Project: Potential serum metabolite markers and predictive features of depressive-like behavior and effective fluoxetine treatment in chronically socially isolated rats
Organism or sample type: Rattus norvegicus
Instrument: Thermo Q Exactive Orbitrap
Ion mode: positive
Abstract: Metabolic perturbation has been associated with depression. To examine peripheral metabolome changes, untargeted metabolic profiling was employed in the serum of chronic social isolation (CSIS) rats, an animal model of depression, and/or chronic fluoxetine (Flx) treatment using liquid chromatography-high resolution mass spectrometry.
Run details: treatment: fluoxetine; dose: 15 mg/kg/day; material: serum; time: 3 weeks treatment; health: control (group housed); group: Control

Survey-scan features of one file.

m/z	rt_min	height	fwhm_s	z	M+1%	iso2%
104.1068	20.24	1.1e6	106	-	-	-
102.0337	20.24	3.1e5	33	-	-	-
61.0286	20.24	2.1e5	172	-	-	-
168.1227	20.24	1.8e5	532	1	7	-
100.1119	20.24	1.1e5	589	-	-	-
185.0232	20.24	7.8e4	43	-	-	-
186.0070	20.24	7.3e4	33	-	-	-
142.0972	20.24	7.0e4	17	-	-	-
167.0056	20.24	5.4e4	30	-	-	-
200.0226	20.24	3.6e4	36	-	-	-
102.5353	20.24	2.8e4	30	-	-	-
256.1747	20.24	2.8e4	40	-	-	-
323.9305	20.24	2.6e4	23	-	-	-
196.0036	20.24	2.4e4	202	-	-	-
89.0595	20.24	2.2e4	149	-	-	-
175.0024	20.24	2.0e4	26	-	-	-
98.9747	20.24	2.0e4	26	-	-	-
208.0389	20.29	1.6e6	46	-	-	-
84.0806	20.29	1.0e6	109	-	-	-
144.9819	20.29	9.0e5	126	-	-	-
130.1588	20.29	8.9e5	59	1	10	-
123.0551	20.29	7.7e5	281	-	-	-
64.0159	20.29	6.8e5	56	-	-	-
74.0600	20.29	4.7e5	192	-	-	-
114.0660	20.29	4.1e5	17	-	-	-
114.0912	20.29	3.7e5	116	-	-	-
195.1224	20.29	3.4e5	844	-	-	-
102.0548	20.29	2.8e5	59	1	6	-
151.0962	20.29	2.8e5	518	-	-	-
141.1131	20.29	2.7e5	17	-	-	-
60.0446	20.29	2.7e5	192	-	-	-
194.1173	20.29	2.4e5	790	-	-	-
227.0334	20.29	1.5e5	43	-	-	-
158.0961	20.29	1.0e5	496	-	-	-
83.0689	20.29	7.3e4	43	-	-	-
89.0789	20.29	7.0e4	608	-	-	-
138.0911	20.29	5.8e4	341	-	-	-
172.1521	20.29	5.3e4	318	-	-	-
84.9592	20.29	4.8e4	40	-	-	-
126.0547	20.29	4.4e4	378	-	-	-
236.0832	20.29	3.9e4	447	-	-	-
156.0419	20.29	3.5e4	59	-	-	-
213.1593	20.29	3.2e4	69	-	-	-
153.0907	20.29	3.0e4	76	-	-	-
227.0445	20.29	2.7e4	59	-	-	-
138.0660	20.29	2.4e4	242	-	-	-
163.1326	20.29	2.4e4	43	-	-	-
165.1119	20.29	2.3e4	488	-	-	-
362.9253	20.29	2.0e4	176	-	-	-
139.1227	20.29	2.0e4	309	-	-	-
134.0810	20.29	1.8e4	318	-	-	-
103.1228	20.35	3.6e5	16	-	-	-
394.2997	20.35	2.6e4	162	-	-	-
146.1173	20.35	2.0e4	195	-	-	-
210.1120	20.35	1.8e4	73	-	-	-
140.0012	20.46	1.0e5	17	-	-	-
83.0401	20.51	3.8e4	20	-	-	-
167.0202	20.51	3.1e4	30	-	-	-
242.1022	20.51	2.0e4	20	-	-	-
114.0660	20.57	3.4e5	43	-	-	-
81.0472	20.57	2.8e4	53	-	-	-
147.1682	20.57	2.8e4	265	-	-	-
264.9601	20.57	2.6e4	89	-	-	-
237.9992	20.57	2.0e4	46	-	-	-
152.0258	20.62	2.0e4	192	-	-	-
123.0910	20.62	1.8e4	17	-	-	-
182.1384	20.62	1.8e4	439	-	-	-
810.5969	20.62	1.8e4	129	-	-	-
160.1442	20.68	8.2e4	13	-	-	-
230.2111	20.68	3.4e4	347	-	-	-
152.0358	20.68	1.8e4	93	-	-	-
189.0730	20.73	7.8e4	86	-	-	-
83.0399	20.73	3.8e4	76	-	-	-
141.1132	20.79	2.5e5	26	-	-	-
124.0391	20.79	2.1e5	334	-	-	-
226.9510	20.79	1.2e5	149	-	-	-
274.1391	20.79	5.9e4	26	-	-	-
115.0945	20.79	2.7e4	292	-	-	-
242.9248	20.79	2.3e4	109	-	-	-
236.1638	20.79	2.3e4	418	-	-	-
90.0548	20.85	5.8e5	33	-	-	-
171.1377	20.85	6.0e4	592	-	-	-
188.1754	20.85	5.6e4	17	-	-	-
158.1537	20.85	4.9e4	461	-	-	-
180.1017	20.85	2.4e4	295	-	-	-
101.0610	20.85	2.4e4	199	-	-	-
83.0693	20.90	6.5e4	13	-	-	-
187.1260	20.90	2.0e4	66	-	-	-
64.0159	20.96	7.5e5	133	-	-	-
218.1609	21.01	3.4e4	13	-	-	-
238.0268	21.01	1.9e4	46	-	-	-
152.9946	21.12	2.6e4	278	-	-	-
88.0756	21.18	1.5e6	33	-	-	-
144.9819	21.18	7.9e5	23	-	-	-
90.0912	21.18	6.8e5	163	-	-	-
132.1017	21.18	6.5e5	17	-	-	-
141.1132	21.18	2.7e5	23	-	-	-
72.0807	21.18	2.6e5	13	-	-	-
125.0150	21.18	2.5e5	83	-	-	-
160.1806	21.18	1.5e5	172	-	-	-
217.1655	21.18	1.1e5	13	-	-	-
87.0997	21.18	1.8e4	156	-	-	-
128.1067	21.23	1.1e5	341	-	-	-
269.2103	21.23	2.2e4	372	-	-	-
89.1072	21.34	5.7e5	10	-	-	-
114.0912	21.45	3.1e5	40	-	-	-
184.1442	21.45	2.2e4	255	-	-	-
250.0930	21.45	2.0e4	30	-	-	-
355.1539	21.51	2.0e5	27	1	14	-
90.1105	21.51	9.4e4	20	-	-	-
113.0595	21.51	2.4e4	492	-	-	-
90.0548	21.56	4.9e5	20	-	-	-
125.9857	21.56	8.5e4	63	-	-	-
88.0756	21.62	1.4e6	14	-	-	-
144.9819	21.62	8.5e5	33	-	-	-
132.1017	21.62	6.5e5	30	-	-	-
141.1132	21.62	2.5e5	27	-	-	-
238.0888	21.62	4.0e4	86	-	-	-
91.0946	21.62	3.7e4	660	-	-	-
288.9211	21.62	2.4e4	166	-	-	-
372.3183	21.62	1.8e4	13	-	-	-
356.3514	21.73	1.9e4	136	-	-	-
90.0548	21.79	4.3e5	20	-	-	-
69.0447	21.79	1.2e5	416	-	-	-
193.1432	21.79	2.0e4	299	-	-	-
140.0816	21.79	1.8e4	313	-	-	-
123.0913	21.84	2.2e4	40	-	-	-
165.0958	21.84	1.8e4	96	-	-	-
60.0558	21.90	2.9e5	100	-	-	-
198.0041	21.90	2.6e4	60	-	-	-
88.0755	21.95	1.5e6	30	-	-	-
118.0860	21.95	1.1e6	20	-	-	-
104.1068	21.95	1.1e6	30	-	-	-
141.1132	21.95	2.6e5	37	-	-	-
83.0698	21.95	3.9e4	20	-	-	-
98.0962	21.95	2.3e4	451	-	-	-
101.0609	21.95	2.0e4	43	-	-	-
60.0558	22.12	3.2e5	36	-	-	-
146.1285	22.12	1.5e5	23	-	-	-
189.1707	22.12	3.2e4	20	-	-	-
157.1082	22.12	3.0e4	27	-	-	-
144.1381	22.12	1.9e4	323	-	-	-
174.1346	22.17	5.1e5	20	1	7	-
90.0548	22.17	4.4e5	17	-	-	-
178.1223	22.17	5.1e4	338	-	-	-
125.0150	22.23	2.4e5	93	-	-	-
371.3146	22.23	6.0e4	435	-	-	-
391.2834	22.23	5.6e4	315	-	-	-
130.1589	22.28	8.3e5	350	-	-	-
144.9819	22.28	8.3e5	33	-	-	-
132.1016	22.28	6.4e5	20	-	-	-
84.0572	22.28	3.9e5	33	-	-	-
114.0912	22.28	3.2e5	33	-	-	-
114.0660	22.28	3.1e5	180	1	7	-
135.0026	22.28	1.1e5	363	-	-	-
212.1488	22.28	7.8e4	616	-	-	-
277.2001	22.28	2.3e4	559	-	-	-
286.2368	22.28	1.9e4	46	-	-	-
166.1224	22.28	1.8e4	291	-	-	-
393.2967	22.34	7.5e4	247	-	-	-
250.1771	22.34	4.7e4	358	-	-	-
83.0802	22.34	3.6e4	33	-	-	-
74.0946	22.34	2.7e4	50	-	-	-
166.1072	22.34	2.0e4	189	-	-	-
242.1023	22.34	1.9e4	90	-	-	-
206.1536	22.34	1.8e4	86	-	-	-
300.2010	22.34	1.8e4	309	-	-	-
320.2171	22.40	7.3e4	20	-	-	-
204.1226	22.40	1.8e4	43	-	-	-
104.1068	22.45	1.2e6	30	-	-	-
84.0806	22.45	9.3e5	230	-	-	-
102.0548	22.45	2.6e5	143	-	-	-
124.0391	22.45	2.2e5	156	-	-	-
144.1017	22.45	1.2e5	344	-	-	-
97.0395	22.45	7.9e4	760	-	-	-
97.0476	22.45	1.9e4	126	-	-	-
83.0682	22.51	5.5e4	40	-	-	-
100.0787	22.51	2.8e4	60	-	-	-
83.0517	22.56	7.8e4	30	-	-	-
65.0192	22.56	3.0e4	17	-	-	-
60.0558	22.78	2.6e5	13	-	-	-
141.1132	22.78	2.4e5	23	-	-	-
61.0286	22.78	1.9e5	33	-	-	-
251.1594	22.78	5.0e4	20	-	-	-
238.0888	22.78	3.1e4	126	-	-	-
105.1021	22.95	1.9e4	20	-	-	-
132.1017	23.00	5.5e5	73	-	-	-
100.0721	23.00	3.1e4	33	-	-	-
196.1176	23.00	2.2e4	378	-	-	-
132.9869	23.06	2.6e4	237	-	-	-
103.0581	23.06	1.8e4	47	-	-	-
84.0573	23.12	3.5e5	50	-	-	-
75.0916	23.17	4.1e5	23	1	4	-
90.0548	23.23	4.0e5	30	-	-	-
114.0912	23.23	2.9e5	43	-	-	-
141.1132	23.23	2.4e5	37	-	-	-
388.3413	23.23	3.0e4	167	-	-	-
239.0967	23.23	2.0e4	57	-	-	-
101.0610	23.28	1.9e4	66	-	-	-
104.1068	23.39	1.0e6	43	-	-	-
83.0803	23.39	3.2e4	50	-	-	-
151.0802	23.39	1.8e4	194	-	-	-
83.0577	23.45	3.3e5	17	-	-	-
60.0446	23.45	2.4e5	66	-	-	-
199.0009	23.45	6.1e4	502	-	-	-
196.1257	23.45	3.6e4	130	-	-	-
183.0096	23.45	2.5e4	167	-	-	-
164.9203	23.45	2.0e4	93	-	-	-
181.1220	23.45	1.9e4	207	-	-	-
105.0422	23.50	8.1e5	203	-	-	-
64.0159	23.50	8.1e5	70	-	-	-
102.0548	23.50	2.3e5	116	-	-	-
141.9831	23.50	3.9e4	211	-	-	-
123.0911	23.50	2.0e4	46	-	-	-
165.0958	23.61	1.8e4	234	-	-	-
83.0398	23.67	3.7e4	20	-	-	-
70.0651	23.72	1.0e5	167	-	-	-
72.0444	23.72	3.0e4	441	-	-	-
100.0789	23.78	4.2e4	50	-	-	-
270.9769	23.78	2.5e4	189	-	-	-
122.0790	23.83	6.2e4	194	-	-	-
88.0755	23.89	1.4e6	40	-	-	-
104.1068	23.89	1.3e6	27	-	-	-
118.0861	23.89	1.1e6	90	-	-	-
123.0551	23.89	8.1e5	170	-	-	-
173.0781	23.89	3.6e5	495	1	8	-
114.0912	23.89	3.4e5	30	-	-	-
60.0558	23.89	3.0e5	43	-	-	-
141.1132	23.89	2.8e5	43	-	-	-
125.0150	23.89	2.7e5	151	-	-	-
124.0391	23.89	2.2e5	36	-	-	-
61.0286	23.89	1.8e5	60	-	-	-
89.0708	23.89	8.0e4	609	-	-	-
232.1116	23.89	5.2e4	502	-	-	-
215.1249	23.89	3.5e4	186	-	-	-
163.0306	23.89	2.9e4	33	-	-	-
172.0577	23.89	2.5e4	60	-	-	-
206.1536	23.89	2.0e4	90	-	-	-
208.1328	23.89	1.9e4	296	-	-	-
270.1905	23.89	1.8e4	201	-	-	-
90.0912	23.94	6.0e5	150	-	-	-
74.0600	23.94	3.8e5	70	-	-	-
124.0824	23.94	1.8e4	147	-	-	-
210.1333	24.06	1.8e4	277	-	-	-
104.1068	24.28	1.1e6	30	-	-	-
190.9790	24.28	3.4e5	37	1	6	60
83.0682	24.28	6.3e4	23	-	-	-
304.1746	24.28	2.1e4	455	-	-	-
149.9523	24.28	2.1e4	37	-	-	-
141.1132	24.33	2.1e5	17	-	-	-
61.0286	24.33	1.7e5	27	-	-	-
194.9748	24.33	1.3e5	37	-	-	-
204.9947	24.33	9.1e4	33	-	-	-
206.9915	24.33	4.6e4	40	-	-	-
208.9904	24.33	3.6e4	37	-	-	-
174.1122	24.33	2.0e4	391	-	-	-
146.9893	24.39	1.8e4	27	-	-	-
74.0600	24.50	3.7e5	43	-	-	-
83.0693	24.50	4.4e4	23	-	-	-
101.0610	24.50	2.0e4	54	-	-	-
234.9271	24.50	1.8e4	130	-	-	-
114.0912	24.56	2.8e5	33	-	-	-
124.0391	24.56	2.0e5	249	-	-	-
83.0800	24.56	3.5e4	20	-	-	-
113.9633	24.61	2.2e4	70	-	-	-
155.9736	24.67	3.5e4	522	-	-	-
195.1376	24.67	1.8e4	97	-	-	-
225.1956	24.72	2.0e4	54	-	-	-
104.1068	24.78	9.1e5	30	-	-	-
84.0572	24.78	4.2e5	17	-	-	-
72.0807	24.78	1.5e5	27	-	-	-
200.9962	24.78	3.1e4	160	-	-	-
172.1328	24.78	2.6e4	27	-	-	-
238.0268	24.78	2.2e4	140	-	-	-
83.0806	24.83	4.5e4	30	-	-	-
143.0812	24.83	1.9e4	47	-	-	-
148.9350	24.83	1.8e4	60	-	-	-
125.0425	24.89	1.8e4	173	-	-	-
102.0548	24.95	2.0e5	135	-	-	-
83.0694	25.00	6.8e4	20	-	-	-
133.0630	25.00	2.2e4	27	-	-	-
104.1068	25.17	1.1e6	17	-	-	-
118.0861	25.17	9.4e5	13	-	-	-
114.0660	25.17	2.6e5	27	-	-	-
276.1952	25.17	1.8e4	448	-	-	-
83.0517	25.22	6.6e4	40	-	-	-
169.9770	25.22	3.6e4	183	-	-	-
81.0423	25.28	4.4e4	107	-	-	-
105.0422	25.34	8.2e5	20	-	-	-
83.0577	25.34	4.9e5	44	-	-	-
84.0572	25.34	4.6e5	17	-	-	-
74.0600	25.34	3.4e5	47	-	-	-
60.0446	25.34	2.9e5	104	-	-	-
141.1132	25.34	2.1e5	17	-	-	-
152.9946	25.45	2.3e4	130	-	-	-
133.0631	25.45	1.9e4	23	-	-	-
82.0480	25.51	2.5e5	44	-	-	-
114.0660	25.51	2.2e5	131	-	-	-
222.0676	25.51	2.2e4	357	-	-	-
202.1223	25.56	2.7e4	144	-	-	-
121.0394	25.56	1.9e4	111	-	-	-
189.0462	25.62	1.9e4	88	-	-	-
83.0398	25.73	3.6e4	34	-	-	-
60.0558	25.84	2.1e5	17	-	-	-
90.0912	25.90	4.6e5	84	-	-	-
61.0398	25.90	4.5e5	54	-	-	-
83.0449	25.90	2.7e4	61	-	-	-
201.9906	25.95	3.7e4	91	-	-	-
108.0572	25.95	1.8e4	41	-	-	-
104.1068	26.01	1.3e6	74	-	-	-
146.9801	26.01	5.8e5	237	-	-	-
123.0551	26.01	4.5e5	20	-	-	-
141.1132	26.01	2.0e5	108	-	-	-
209.9457	26.01	3.6e4	258	-	-	-
133.0631	26.01	3.1e4	17	-	-	-
74.0600	26.07	2.8e5	81	-	-	-
60.0558	26.07	2.2e5	61	-	-	-
105.0422	26.12	7.4e5	64	-	-	-
84.0573	26.12	4.9e5	57	-	-	-
88.0391	26.12	3.2e5	104	-	-	-
61.0398	26.35	5.2e5	20	-	-	-
81.0422	26.35	4.6e4	57	-	-	-
64.0159	26.40	7.5e5	135	-	-	-
84.0573	26.40	5.3e5	17	-	-	-
67.0417	26.40	1.8e5	151	-	-	-
66.0339	26.40	1.2e5	54	-	-	-
96.0572	26.40	2.3e4	88	-	-	-
123.0551	26.46	4.2e5	128	-	-	-
88.0391	26.46	3.3e5	20	-	-	-
60.0446	26.46	3.2e5	24	-	-	-
83.0799	26.46	4.8e4	34	-	-	-
106.0524	26.52	5.1e4	165	-	-	-
105.0424	26.57	5.6e5	17	-	-	-
83.0577	26.63	5.2e5	57	-	-	-
84.0573	26.68	5.0e5	24	-	-	-
88.0391	26.68	3.7e5	27	-	-	-
76.0393	26.68	3.7e4	14	-	-	-
95.0561	26.68	2.4e4	168	-	-	-
83.0703	26.74	6.3e4	34	-	-	-
132.0030	26.74	2.2e4	24	-	-	-
90.0548	26.80	3.1e5	51	-	-	-
130.0861	26.80	2.9e5	111	-	-	-
165.9252	26.80	2.9e4	145	-	-	-
74.0963	26.85	1.5e6	20	1	4	-
61.0398	26.85	5.6e5	20	-	-	-
130.1588	26.85	4.2e5	44	-	-	-
133.0632	26.85	3.0e4	54	-	-	-
110.5213	26.85	1.9e4	44	-	-	-
104.1068	26.91	1.5e6	24	-	-	-
118.0861	26.91	1.0e6	101	-	-	-
60.0446	26.91	4.2e5	13	-	-	-
72.0807	26.91	1.5e5	27	-	-	-
68.0495	26.91	2.1e4	294	-	-	-
108.0680	26.97	3.5e5	161	-	-	-
130.0860	26.97	3.3e5	13	-	-	-
83.0512	26.97	7.2e4	20	-	-	-
83.0802	26.97	4.3e4	57	-	-	-
67.0417	27.02	2.2e5	57	-	-	-
83.0397	27.02	5.7e4	37	-	-	-
112.0392	27.02	1.8e4	41	-	-	-
104.1068	27.19	1.5e6	23	-	-	-
74.0964	27.19	1.3e6	30	-	-	-
61.0286	27.19	7.7e4	121	-	-	-
83.0807	27.19	6.6e4	44	-	-	-
76.0393	27.19	4.8e4	34	-	-	-
60.0558	27.25	1.8e5	17	1	5	-
166.0860	27.25	3.4e4	74	-	-	-
84.0609	27.25	2.4e4	20	-	-	-
105.0422	27.30	6.1e5	27	-	-	-
106.0524	27.30	4.6e4	30	-	-	-
133.0630	27.36	2.8e4	34	-	-	-
82.9448	27.41	2.7e4	465	-	-	-
83.0520	27.47	1.1e5	41	-	-	-
186.9807	27.47	3.5e4	131	-	-	-
192.9441	27.47	2.2e4	217	-	-	-
74.0964	27.64	9.6e5	14	-	-	-
61.0398	27.64	6.2e5	34	-	-	-
88.0391	27.64	4.7e5	50	-	-	-
83.0687	27.64	9.0e4	24	-	-	-
148.9932	27.64	4.4e4	162	-	-	-
300.2010	27.64	1.9e4	77	-	-	-
104.1068	27.69	1.4e6	34	-	-	-
118.0861	27.69	9.1e5	50	-	-	-
132.1017	27.69	6.9e5	24	-	-	-
82.0480	27.69	3.1e5	27	-	-	-
60.0558	27.69	1.3e5	74	-	-	-
106.0523	27.69	3.8e4	20	-	-	-
157.0057	27.69	3.6e4	44	-	-	-
80.0368	27.69	2.6e4	281	-	-	-
146.9801	27.75	6.2e5	142	-	-	-
138.9951	27.75	2.5e5	88	1	5	-
224.0112	27.75	1.7e5	172	1	9	25
180.0215	27.75	1.0e5	98	-	-	-
181.9879	27.75	7.5e4	138	-	-	-
180.9894	27.75	6.6e4	78	-	-	-
141.9579	27.75	5.5e4	315	-	-	-
76.0393	27.81	4.2e4	136	-	-	-
133.0633	27.81	3.4e4	61	-	-	-
84.0806	27.86	7.7e5	13	-	-	-
79.0290	27.86	3.4e5	284	-	-	-
